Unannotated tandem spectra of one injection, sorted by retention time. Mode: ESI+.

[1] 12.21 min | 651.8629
m/z  INTENSITY
145.0998  35
209.1588  34
226.9521  100
242.9204  36
243.9412  42
284.2904  35
311.2992  36
501.3765  37
581.1677  40
649.5298  49

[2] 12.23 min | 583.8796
m/z  INTENSITY
158.9674  81
226.9516  100
226.9757  33
308.8586  46
313.0639  38
362.9399  48
472.8599  33
519.4860  34
525.2866  33
527.4450  39

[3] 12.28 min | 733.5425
m/z  INTENSITY
158.9603  27
226.9491  100
327.0110  19
352.3964  23
359.2397  23
362.9179  25
436.3040  23
662.5570  20
665.5752  19
666.6128  29

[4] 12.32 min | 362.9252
m/z  INTENSITY
151.9618  12
158.9626  100
159.9694  25
217.0386  26
220.0584  24
226.9495  34
243.0565  28
361.1780  26
361.2327  41
361.2667  45

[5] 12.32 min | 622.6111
m/z  INTENSITY
156.2008  19
216.9203  22
226.9543  38
311.2921  27
338.3363  20
339.3415  19
350.7702  19
403.4208  18
413.2758  22
622.6119  100

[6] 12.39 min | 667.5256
m/z  INTENSITY
189.0236  42
197.1291  45
226.9498  86
309.2393  51
311.3203  43
338.3411  52
430.9100  45
516.5338  61
665.5634  63
667.5227  100

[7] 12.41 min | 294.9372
m/z  INTENSITY
90.9780  39
127.1105  34
158.9630  100
159.9644  28
208.1047  25
226.9517  45
233.1137  30
238.1022  38
274.0852  26
293.1912  35

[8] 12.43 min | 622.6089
m/z  INTENSITY
149.0145  14
158.9622  14
216.9223  15
226.9480  22
277.1892  13
311.3076  26
338.3432  27
339.3945  14
362.9208  14
622.6136  100

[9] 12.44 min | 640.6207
m/z  INTENSITY
122.1086  26
255.2305  25
311.2918  100
312.2939  38
312.3265  30
313.3030  25
368.8253  26
371.1284  28
373.3618  31
640.6144  69

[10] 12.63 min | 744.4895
m/z  INTENSITY
184.0716  46
193.0788  45
226.9507  80
337.9962  58
396.2264  44
430.9105  78
498.9084  66
563.9499  52
567.9055  45
744.4846  100

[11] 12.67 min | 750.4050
m/z  INTENSITY
164.0097  11
184.0747  14
226.9519  14
270.9736  36
362.2659  14
611.5381  12
709.3824  100
710.3912  59
711.3818  48
712.3885  22

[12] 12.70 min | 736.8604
m/z  INTENSITY
184.0653  21
226.9520  100
383.2190  24
430.9164  28
430.9464  24
430.9988  24
555.4386  30
563.3605  24
566.8593  22
566.9000  28

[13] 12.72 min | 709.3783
m/z  INTENSITY
158.9598  26
177.9386  26
179.0840  32
226.9478  38
243.9474  26
287.0777  34
361.2782  31
447.9005  41
510.3194  32
709.3839  100

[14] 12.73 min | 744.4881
m/z  INTENSITY
184.0730  14
200.9524  9
226.9523  13
270.9766  25
350.2453  9
362.9243  12
430.9156  26
702.4565  11
709.3784  100
709.4583  11

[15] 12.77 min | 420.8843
m/z  INTENSITY
123.0400  65
134.9992  45
208.9606  53
216.9248  87
226.9501  45
329.1942  43
357.1992  42
419.2166  58
419.2755  100
419.3107  42

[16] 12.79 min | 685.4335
m/z  INTENSITY
158.9607  26
179.1771  26
215.9821  23
226.9561  76
325.2006  26
681.4996  24
682.6608  22
683.6271  31
683.6570  32
685.4369  100

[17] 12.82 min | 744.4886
m/z  INTENSITY
158.9633  55
226.9481  100
270.9750  51
294.9358  31
362.9279  34
502.0724  31
709.3816  88
710.0710  37
741.6744  36
744.4940  33

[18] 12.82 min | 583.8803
m/z  INTENSITY
90.9769  44
107.9675  44
158.9641  77
175.9544  42
218.9182  41
226.9496  100
242.9208  77
283.1318  43
547.8610  55
582.3792  57

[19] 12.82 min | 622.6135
m/z  INTENSITY
149.1360  48
158.9674  78
226.9494  92
227.9919  47
228.9600  62
352.8963  82
354.0451  45
445.4375  48
611.4543  49
622.6100  100

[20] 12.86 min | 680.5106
m/z  INTENSITY
164.0783  36
186.1173  44
226.9503  100
270.9777  57
298.0041  39
362.9247  48
447.9153  54
474.9379  66
677.4383  56
677.5409  56

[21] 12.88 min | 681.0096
m/z  INTENSITY
226.9479  75
270.9790  46
291.2309  56
362.9239  100
362.9587  46
474.9335  43
482.5318  48
502.9014  49
678.4917  45
679.4537  77

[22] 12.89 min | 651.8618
m/z  INTENSITY
109.9877  31
174.9314  32
226.9476  100
242.9195  43
243.9483  60
282.2755  29
364.9280  34
379.9238  31
537.9201  29
586.4885  45

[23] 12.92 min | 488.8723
m/z  INTENSITY
158.9704  25
175.0320  29
205.1255  28
214.0746  29
216.9192  46
217.9273  26
226.9519  100
309.9077  27
381.2816  27
487.3232  54

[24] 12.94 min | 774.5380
m/z  INTENSITY
158.9658  25
164.0044  23
184.0715  37
226.9521  100
227.9574  16
288.2820  15
362.9266  72
412.9160  14
430.9140  33
774.5371  22

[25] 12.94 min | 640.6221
m/z  INTENSITY
81.0675  30
174.8216  28
226.9477  100
228.9559  28
283.2678  43
298.9215  26
311.2944  68
577.3386  28
638.6173  36
640.6257  32

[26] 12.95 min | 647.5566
m/z  INTENSITY
158.9590  64
169.1954  42
226.9527  78
236.0964  31
242.9298  33
276.1672  36
362.9317  61
644.4974  34
645.5329  39
647.5552  100

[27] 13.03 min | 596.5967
m/z  INTENSITY
90.9844  23
162.9414  27
170.1122  22
195.0987  23
226.9548  43
286.3064  38
311.2914  100
312.3309  43
354.8948  22
596.5969  91

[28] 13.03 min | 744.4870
m/z  INTENSITY
120.9691  48
145.9950  67
164.0081  70
184.0738  74
226.9542  100
270.9785  44
605.5046  48
701.4542  63
703.4421  46
744.4960  84

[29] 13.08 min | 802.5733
m/z  INTENSITY
184.0756  38
226.9510  100
294.9389  32
362.9246  56
430.9188  97
498.9068  45
634.9634  34
742.5463  31
745.5055  53
800.5582  33

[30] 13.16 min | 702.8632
m/z  INTENSITY
158.9619  11
184.0737  4
226.9508  100
227.9561  7
294.9384  7
362.9264  30
363.9283  3
430.9120  17
498.9024  4
566.8810  3

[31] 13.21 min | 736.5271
m/z  INTENSITY
184.0719  34
226.9509  26
359.2572  100
360.2566  29
378.2746  38
379.2797  21
482.2648  11
595.5070  34
596.5060  16
736.5294  21

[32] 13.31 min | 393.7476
m/z  INTENSITY
105.1199  56
248.9650  58
265.1628  55
303.1799  69
337.1991  100
343.1844  81
345.2269  55
350.7999  58
367.1919  58
367.2187  63

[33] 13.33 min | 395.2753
m/z  INTENSITY
165.0401  58
198.2337  59
252.9570  59
267.1628  75
285.1698  79
311.1743  61
319.2310  64
343.1998  88
367.1843  100
373.2692  61

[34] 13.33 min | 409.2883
m/z  INTENSITY
184.0725  74
204.9660  53
220.9373  48
309.0924  49
341.1763  93
343.1898  100
357.1513  60
359.1833  100
381.2562  98
400.2691  52

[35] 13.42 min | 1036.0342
m/z  INTENSITY
115.0384  42
135.0130  35
234.0954  30
423.2372  37
811.1599  31
891.5792  33
943.9823  100
944.2114  35
944.9919  46
958.9476  33

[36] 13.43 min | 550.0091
m/z  INTENSITY
50.0246  35
115.9581  100
133.9704  32
350.8893  32
359.1376  41
434.3200  38
451.4896  31
498.4973  55
498.8725  32
519.0007  33

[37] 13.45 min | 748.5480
m/z  INTENSITY
129.0597  23
161.0503  22
184.0686  100
263.2327  27
467.2962  23
468.1694  20
478.8422  20
563.5316  45
661.6861  20
665.7649  27

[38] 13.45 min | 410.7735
m/z  INTENSITY
141.9640  53
249.0559  52
275.7701  61
295.1915  60
307.3603  77
318.9112  100
343.1896  68
370.8742  100
372.8196  60
389.2480  65

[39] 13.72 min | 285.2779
m/z  INTENSITY
118.0287  44
131.0015  80
154.9058  46
162.9210  51
185.9245  42
192.9598  42
198.9334  54
199.0663  45
216.9389  96
234.9489  100

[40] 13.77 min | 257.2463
m/z  INTENSITY
125.0068  32
183.9111  25
186.9265  25
199.9146  28
200.0018  28
200.9424  28
214.9280  26
218.9445  26
234.9476  100
252.9525  43

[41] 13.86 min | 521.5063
m/z  INTENSITY
386.4764  46
395.9850  36
404.4987  38
424.4700  41
429.2492  36
442.4786  55
451.4799  39
498.4905  100
507.4942  36
507.9811  36

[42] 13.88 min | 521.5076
m/z  INTENSITY
395.4871  40
395.9826  39
424.4716  100
449.9105  34
451.4910  69
452.0046  41
480.4816  43
481.9857  35
489.5916  33
507.4937  37

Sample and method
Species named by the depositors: Bryozoan and Tunicates
Instrument: maXis
Preparation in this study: Invertebrate extracts analysed by UPLC-MS/MS on a maXis instrument.
Study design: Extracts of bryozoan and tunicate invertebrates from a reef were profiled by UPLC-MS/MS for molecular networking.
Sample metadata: material: invertebrate extract (bryozoan or tunicate); method: UPLC-MS/MS, maXis
Dataset: Moorea Reef Invertebrate Interactions UPLC MS/MS
